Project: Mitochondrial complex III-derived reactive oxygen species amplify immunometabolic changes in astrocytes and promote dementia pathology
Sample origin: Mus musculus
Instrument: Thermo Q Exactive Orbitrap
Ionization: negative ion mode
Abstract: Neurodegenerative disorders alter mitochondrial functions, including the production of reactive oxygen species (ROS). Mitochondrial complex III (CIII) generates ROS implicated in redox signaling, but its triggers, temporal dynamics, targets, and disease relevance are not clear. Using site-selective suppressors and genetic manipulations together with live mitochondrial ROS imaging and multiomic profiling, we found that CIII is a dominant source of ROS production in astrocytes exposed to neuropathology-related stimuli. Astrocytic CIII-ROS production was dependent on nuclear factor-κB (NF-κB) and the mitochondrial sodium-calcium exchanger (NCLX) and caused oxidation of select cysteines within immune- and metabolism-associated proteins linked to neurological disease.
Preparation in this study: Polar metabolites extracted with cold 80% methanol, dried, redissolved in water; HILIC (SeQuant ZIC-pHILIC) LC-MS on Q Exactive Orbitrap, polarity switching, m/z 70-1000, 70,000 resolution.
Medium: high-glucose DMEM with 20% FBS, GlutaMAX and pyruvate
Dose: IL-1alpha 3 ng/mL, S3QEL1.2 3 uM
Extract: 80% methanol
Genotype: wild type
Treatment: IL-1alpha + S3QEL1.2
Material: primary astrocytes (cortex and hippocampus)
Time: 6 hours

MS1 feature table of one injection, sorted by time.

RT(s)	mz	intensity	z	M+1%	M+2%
723	175.038	8.3e4	-	-	-
723	328.950	7.6e4	-	-	-
723	319.037	4.9e4	-	-	-
723	310.071	3.9e4	-	-	-
723	362.996	3.3e4	-	-	-
723	136.917	3.3e4	-	-	-
723	885.547	3.2e4	-	-	-
724	382.042	4.0e5	-	-	-
724	253.050	2.8e5	-	-	-
724	156.030	1.8e5	-	-	-
724	252.988	9.7e4	-	-	-
724	250.973	8.7e4	-	-	-
724	314.013	7.1e4	-	-	-
724	593.078	6.5e4	-	-	-
724	584.065	6.5e4	-	-	-
724	391.021	5.1e4	-	-	-
724	189.040	4.6e4	-	-	-
724	338.109	4.5e4	-	-	-
724	240.018	4.4e4	-	-	-
724	466.167	4.0e4	-	-	-
726	443.046	3.7e5	-	-	-
726	288.006	2.0e5	-	-	-
726	158.952	1.4e5	-	-	-
726	291.083	1.2e5	-	-	-
726	865.117	9.7e4	-	-	-
726	517.112	9.5e4	-	-	-
726	562.082	8.3e4	-	-	-
726	432.095	4.6e4	-	-	-
726	236.929	4.4e4	-	-	-
726	773.118	4.2e4	-	-	-
726	180.900	3.7e4	-	-	-
727	632.099	3.9e5	1	18	-
727	120.981	3.4e5	-	-	-
727	654.082	1.8e5	-	-	-
727	289.995	1.6e5	-	-	-
727	211.026	1.2e5	-	-	-
727	519.041	1.1e5	-	-	-
727	503.999	1.1e5	-	-	-
727	843.135	1.0e5	-	-	-
727	201.017	6.0e4	-	-	-
727	370.054	5.0e4	-	-	-
727	144.012	4.8e4	-	-	-
727	309.953	4.8e4	-	-	-
727	481.030	4.7e4	-	-	-
727	367.972	4.5e4	-	-	-
727	501.030	4.2e4	-	-	-
727	465.028	3.8e4	-	-	-
727	156.925	3.7e4	-	-	-
727	176.035	3.1e4	-	-	-
728	177.040	4.2e5	1	9	-
728	323.028	2.0e5	-	-	-
728	508.012	7.9e4	-	-	-
728	87.045	6.0e4	-	-	-
728	676.065	5.7e4	-	-	-
728	541.024	5.5e4	-	-	-
728	311.976	5.1e4	-	-	-
728	387.071	3.8e4	-	-	-
728	289.969	3.7e4	-	-	-
728	247.984	3.7e4	-	-	-
728	140.072	3.7e4	-	-	-
728	82.041	3.6e4	-	-	-
728	143.046	3.4e4	-	-	-
729	637.058	1.7e5	1	17	-
729	292.019	8.4e4	-	-	-
729	659.040	6.6e4	-	-	-
729	322.043	6.2e4	-	-	-
729	848.091	4.9e4	-	-	-
729	137.003	3.1e4	-	-	-
729	471.059	2.9e4	-	-	-
729	165.030	2.9e4	-	-	-
729	169.025	2.8e4	-	-	-
730	243.027	1.2e5	-	-	-
730	351.969	4.2e4	-	-	-
730	157.062	4.1e4	-	-	-
730	151.061	3.1e4	-	-	-
730	100.985	3.1e4	-	-	-
732	839.092	1.8e5	1	24	-
732	335.157	7.9e4	-	-	-
732	112.051	7.6e4	-	-	-
732	184.001	7.2e4	-	-	-
732	228.957	7.1e4	-	-	-
732	448.003	6.2e4	-	-	-
732	824.176	5.5e4	-	-	-
732	269.941	5.3e4	-	-	-
732	331.043	4.4e4	-	-	-
732	108.045	4.1e4	-	-	-
732	119.054	3.3e4	-	-	-
732	122.033	3.1e4	-	-	-
732	243.043	3.0e4	-	-	-
733	628.055	4.2e5	1	25	-
733	246.968	2.5e5	-	-	-
733	417.037	1.8e5	-	-	-
733	817.110	1.4e5	-	-	-
733	684.051	1.3e5	-	-	-
733	183.041	1.2e5	-	-	-
733	362.031	1.1e5	-	-	-
733	324.945	1.1e5	-	-	-
733	341.004	1.1e5	-	-	-
733	344.038	6.4e4	-	-	-
733	158.910	6.0e4	-	-	-
733	363.983	5.7e4	-	-	-
733	349.026	5.4e4	-	-	-
733	101.061	4.8e4	-	-	-
733	201.052	4.4e4	-	-	-
733	380.026	4.4e4	-	-	-
733	114.936	3.6e4	-	-	-
733	253.093	3.3e4	-	-	-
734	497.102	4.0e5	1	22	9
734	338.988	2.3e5	-	-	-
734	329.987	1.7e5	-	-	-
734	151.521	1.0e5	-	-	-
734	307.151	9.4e4	-	-	-
734	261.109	3.9e4	-	-	-
734	219.062	3.3e4	-	-	-
735	257.033	1.9e5	-	-	-
735	726.033	1.9e5	-	-	-
735	154.087	7.4e4	-	-	-
735	166.051	4.8e4	-	-	-
737	405.982	3.9e5	-	-	-
737	193.953	3.2e5	-	-	-
737	364.944	2.7e5	-	-	-
737	268.983	2.5e5	-	-	-
737	345.016	2.3e5	-	-	-
737	358.000	1.8e5	-	-	-
737	503.959	1.5e5	-	-	-
737	257.007	1.4e5	-	-	-
737	137.940	1.1e5	-	-	-
738	237.989	2.8e5	-	-	-
738	135.945	2.3e5	-	-	-
738	523.998	2.1e5	-	-	-
738	178.884	1.4e5	-	-	-
738	103.040	1.3e5	-	-	-
738	347.039	1.0e5	-	-	-
738	189.051	7.9e4	-	-	-
738	178.960	5.4e4	-	-	-
739	99.009	3.5e5	-	-	-
739	184.986	3.5e5	-	-	-
739	276.936	1.9e5	-	-	-
739	241.059	1.7e5	-	-	-
739	175.947	1.6e5	-	-	-
739	339.036	1.6e5	-	-	-
740	415.845	3.6e5	-	-	-
740	198.917	3.4e5	-	-	-
740	791.318	1.7e5	-	-	-
740	245.006	1.6e5	-	-	-
740	534.804	1.6e5	-	-	-
740	173.009	1.5e5	-	-	-
741	140.976	3.4e5	-	-	-
741	79.966	2.4e5	-	-	-
741	416.851	1.8e5	-	-	-
741	97.975	9.6e4	-	-	-
741	121.031	7.0e4	-	-	-
743	264.952	3.2e5	-	-	-
743	73.232	3.1e5	-	-	-
743	880.782	2.4e5	-	-	-
743	126.031	2.1e5	-	-	-
743	288.998	2.1e5	-	-	-
743	416.841	2.0e5	-	-	-
743	77.884	9.1e4	-	-	-
743	510.843	8.6e4	-	-	-
743	73.215	8.6e4	-	-	-
743	244.005	7.4e4	-	-	-
744	782.807	4.2e5	-	-	-
744	445.052	2.7e5	-	-	-
744	277.033	2.2e5	-	-	-
744	202.072	2.2e5	-	-	-
744	148.033	1.9e5	-	-	-
744	166.015	1.3e5	-	-	-
745	138.020	3.5e5	-	-	-
745	176.950	2.0e5	-	-	-
745	87.020	2.0e5	-	-	-
745	226.012	1.1e5	-	-	-
745	490.880	8.0e4	-	-	-
745	537.742	6.8e4	-	-	-
746	146.028	3.6e5	-	-	-
746	176.921	3.2e5	-	-	-
746	238.981	2.8e5	-	-	-
746	732.721	2.6e5	-	-	-
746	222.070	1.7e5	-	-	-
746	95.025	1.4e5	-	-	-
747	176.874	3.9e5	-	-	-
747	80.963	2.9e5	-	-	-
747	192.014	1.8e5	-	-	-
747	273.001	1.7e5	-	-	-
747	404.053	1.7e5	-	-	-
747	292.791	1.7e5	-	-	-
749	176.947	4.1e5	-	-	-
749	194.924	3.6e5	-	-	-
749	194.971	3.0e5	-	-	-
749	177.000	2.3e5	-	-	-
749	840.306	1.4e5	-	-	-
749	158.922	1.0e5	-	-	-
749	139.980	8.1e4	-	-	-
749	293.059	7.0e4	-	-	-
750	194.915	2.9e5	-	-	-
750	194.975	2.8e5	-	-	-
750	176.911	1.5e5	-	-	-
750	330.879	1.3e5	-	-	-
750	178.960	7.7e4	-	-	-
751	203.056	1.2e5	-	-	-
